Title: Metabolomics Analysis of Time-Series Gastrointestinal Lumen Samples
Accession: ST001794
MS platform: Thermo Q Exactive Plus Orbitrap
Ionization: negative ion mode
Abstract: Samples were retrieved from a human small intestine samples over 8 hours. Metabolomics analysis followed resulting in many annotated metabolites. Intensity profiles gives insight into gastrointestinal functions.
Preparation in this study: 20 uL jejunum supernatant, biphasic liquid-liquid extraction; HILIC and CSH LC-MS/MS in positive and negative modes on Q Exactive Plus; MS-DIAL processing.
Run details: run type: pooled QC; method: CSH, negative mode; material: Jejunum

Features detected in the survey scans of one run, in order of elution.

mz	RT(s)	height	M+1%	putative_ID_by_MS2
335.2191	101	2.9e6	21
349.2037	101	2.0e6	23
212.1284	101	1.3e6	11
141.0152	103	4.8e6	-
411.2737	103	3.6e6	25
301.2161	106	1.2e6	21
568.3599	106	9.6e6	29
241.2161	106	4.5e6	16
361.2583	107	1.9e6	27
212.0170	107	1.4e6	11
303.2316	108	2.7e8	22	C20H31O2-
399.2191	108	3.3e6	28
607.4712	108	2.8e6	50
339.2082	108	1.5e6	30
403.2100	108	1.2e6	24
385.2344	108	4.4e6	23
477.1963	108	2.3e6	-
629.4530	108	1.6e6	36	C40H62NaO4-
387.2738	111	2.0e6	23
232.9234	112	1.4e6	-
241.2161	114	1.1e7	16
337.1907	115	1.2e6	-
279.2316	115	1.5e9	20
559.4710	115	4.9e7	39	C36H63O4-
361.2346	115	2.1e7	25
581.4531	115	1.6e7	38
375.2192	115	1.4e7	22
611.5054	115	2.4e6	39
301.2160	115	2.3e6	15
277.9509	115	2.3e6	-
347.2185	115	2.1e6	-
280.5210	115	2.0e6	-
212.1292	115	1.3e6	-
315.2083	115	1.2e6	-
212.0154	116	1.4e6	-
379.2103	117	2.4e6	-
387.2737	118	2.5e6	24
453.1963	118	1.5e6	-
212.0850	120	1.5e6	-
329.2473	120	8.9e6	23	C22H33O2-
141.0153	120	4.6e6	-
413.2893	126	4.3e7	26
267.2320	126	2.0e7	19
389.2450	126	1.4e7	24
399.2736	126	4.1e6	23
437.2893	126	1.3e6	24
212.0196	126	1.2e6	-
212.0644	128	1.8e6	-
141.0153	128	4.6e6	-
232.9234	129	1.5e6	-
208.9334	129	1.3e6	-
172.9564	129	4.9e6	-	C7H3Cl2O-
154.9458	130	3.4e6	-
582.3757	131	2.1e7	32	LPC 18:0, C26H54NO7P [M+CH3COO]-
413.2892	132	5.7e7	26
389.2450	132	1.3e7	22
399.2735	132	5.2e6	21
212.0617	132	1.3e6	-
305.2473	133	6.4e7	23
401.2348	133	1.5e6	29
480.3077	134	5.6e6	27
387.2503	134	1.3e6	24
208.9334	136	1.3e6	-
141.0153	136	5.0e6	-
258.2504	139	4.2e7	17
514.4898	139	2.0e6	-
587.5055	140	2.0e6	-
419.2377	140	1.7e6	-
511.4711	140	3.8e7	32	C32H63O4-
255.2317	141	1.5e9	17
337.2347	141	2.2e7	20
351.2194	141	1.5e7	20
533.4531	141	9.6e6	33
301.2371	141	1.9e6	-	C17H33O4-
615.4553	141	1.5e6	-
413.2206	141	1.2e6	-
212.0192	141	1.2e6	-
429.1961	141	1.2e6	-
355.2108	141	2.4e6	-
323.2188	141	2.0e6	14
305.2473	142	5.2e6	20
212.1294	143	1.4e6	-
141.0153	145	4.6e6	-
232.9235	145	1.5e6	-
172.9564	146	4.1e6	-
208.9334	149	1.3e6	-
154.9458	149	2.9e6	-
365.2448	151	5.6e6	22
389.2894	151	2.4e7	23
375.2736	151	2.0e6	-
212.1302	151	1.3e6	-
392.2902	151	1.3e6	-
611.5235	152	8.6e6	42
381.2262	152	2.1e6	26
331.2629	153	3.2e6	-
327.2526	153	1.8e6	-
667.4879	153	1.6e6	-
464.3125	153	1.3e6	-
377.2349	153	2.3e7	-
563.5023	153	2.6e8	40	C36H67O4-
585.4844	153	2.8e7	39	C36H66NaO4-
379.2305	153	9.0e6	-
614.5232	153	3.4e6	-
466.2969	153	2.7e6	-
304.2101	153	2.6e6	-
140.8755	153	2.5e6	-
347.2557	153	2.3e6	-
319.2211	153	1.8e6	-
281.2473	154	4.5e9	20
363.2503	154	2.8e7	22
317.2235	154	6.1e6	-
613.5210	154	5.1e6	-
282.5485	154	2.7e6	-
279.9548	154	2.7e6	-
140.8787	154	1.4e6	-
378.2379	155	5.5e6	-
455.2118	155	2.1e6	-
281.3289	155	1.0e7	21
349.2348	155	2.2e6	-
587.4909	156	1.7e6	-
381.2261	156	2.1e6	-
380.2338	156	1.8e6	-
339.2314	157	5.7e6	22	C23H31O2-
212.0176	157	1.5e6	-
212.0851	157	1.3e6	-
154.9458	158	2.3e6	-
389.2895	160	1.3e7	22
365.2450	160	2.3e6	20
212.0840	161	1.3e6	-
637.5394	162	6.1e6	40
269.2476	162	6.0e6	-
141.0153	162	5.3e6	-
212.1278	162	1.3e6	-
415.3048	163	3.2e8	26
391.2607	163	3.6e7	24
401.2892	163	3.3e7	25
398.2894	163	2.1e6	27
303.2318	164	1.7e6	21
270.2510	164	1.2e6	-
212.1291	164	1.3e6	-
465.3026	166	3.3e7	32
591.3885	168	3.0e6	35
307.2631	168	6.8e6	20
212.0160	169	1.4e6	-
212.0850	169	1.4e6	-
391.2607	170	3.4e7	23
398.2894	170	2.1e6	25
415.3048	170	3.9e8	26
269.2476	170	4.8e7	18
401.2892	170	3.0e7	25
625.5393	170	8.0e6	40
141.0153	170	6.2e6	8
351.2501	170	2.3e6	21
365.2350	171	1.3e6	21
172.9565	174	3.9e6	-
242.1751	174	1.2e6	12	C13H24NO3-
154.9458	174	2.8e6	-
141.0153	176	5.0e6	-
403.3051	177	7.8e6	24
379.2607	177	2.6e6	23
212.0644	177	1.2e6	-
208.9335	179	1.3e6	-
295.2631	181	6.9e6	20
242.1750	182	1.4e6	-	C13H24NO3-
331.2662	182	1.3e6	-
269.2476	183	6.0e6	18
212.0167	183	1.3e6	-
403.3048	183	3.1e8	24
379.2606	183	2.4e7	22
389.2894	183	2.3e7	24
386.2897	183	1.2e6	25
141.0153	183	6.8e6	6
463.3265	184	2.2e6	-
377.2717	184	1.8e6	21
208.9335	187	1.2e6	-
154.9458	187	2.5e6	-
212.0846	188	1.8e6	-
212.0857	188	1.6e6	-
232.9235	189	1.5e6	-
441.2492	189	1.2e6	35
391.2873	191	1.4e7	23
212.0185	191	1.4e6	-
457.3155	191	3.7e7	28
212.1305	191	1.6e6	-
589.5159	191	8.5e6	36	C36H70NaO4-
367.2427	191	6.5e6	20
681.5651	191	3.9e6	47
671.5190	191	1.7e6	39
283.2631	192	1.1e9	20
365.2659	192	2.4e7	24
379.2507	192	2.0e7	22
433.2709	192	1.1e7	27
615.5370	192	7.5e6	47
468.3132	192	2.5e6	27
329.2688	192	1.6e6	22	C19H37O4-
567.5340	192	1.8e7	39	C36H71O4-
284.1751	192	1.2e6	-
351.2503	193	2.9e6	-
447.2689	193	1.7e6	-
501.3227	193	1.7e6	-
